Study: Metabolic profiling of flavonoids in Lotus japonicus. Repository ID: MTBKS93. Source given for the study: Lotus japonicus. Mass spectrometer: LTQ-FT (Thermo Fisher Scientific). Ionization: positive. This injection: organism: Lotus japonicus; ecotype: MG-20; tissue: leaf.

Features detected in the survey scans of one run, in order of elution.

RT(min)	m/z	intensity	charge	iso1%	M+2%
36.43	304.6405	1.3e4	2	26	-
36.43	809.2532	1.3e4	1	43	-
36.43	676.1083	1.2e4	-	-	-
36.43	610.2128	1.1e4	1	29	-
36.43	1181.3357	8.5e3	1	35	-
36.43	309.0967	7.5e3	-	-	-
36.43	1151.3224	7.4e3	-	-	-
36.43	932.7645	6.7e3	-	-	-
36.43	494.2474	6.6e3	-	-	-
36.45	657.1755	2.6e4	2	64	-
36.45	707.1269	2.3e4	1	27	-
36.45	675.1892	2.0e4	1	29	-
36.45	715.1208	1.8e4	1	35	58
36.45	672.1807	1.8e4	2	58	-
36.45	677.1653	1.4e4	1	48	-
36.45	678.1194	1.3e4	-	-	-
36.45	642.6721	1.2e4	2	51	-
36.45	509.1311	1.2e4	-	-	-
36.45	716.2252	1.1e4	-	-	-
36.45	1003.2148	1.0e4	1	64	-
36.45	1033.2259	9.4e3	1	67	-
36.45	691.1540	8.0e3	-	-	-
36.45	1257.4055	7.0e3	-	-	-
36.47	494.1255	2.0e4	2	42	-
36.47	987.2430	1.6e4	1	50	-
36.48	685.1103	2.5e4	1	30	64
36.48	661.1437	1.8e4	1	34	-
36.48	1041.2460	1.5e4	1	58	-
36.48	1017.2531	7.4e3	-	-	-
36.48	443.1887	6.8e3	-	-	-
36.48	1028.3678	6.3e3	-	-	-
36.50	297.0965	2.6e4	-	-	-
36.50	249.2058	2.0e4	1	14	-
36.50	647.1548	1.9e4	1	25	-
36.50	667.1608	1.1e4	1	34	-
36.50	689.1057	9.6e3	1	44	-
36.50	405.4587	7.4e3	-	-	-
36.50	389.1416	6.9e3	-	-	-
36.51	642.1702	2.1e4	-	-	-
36.53	479.1203	2.0e4	2	44	-
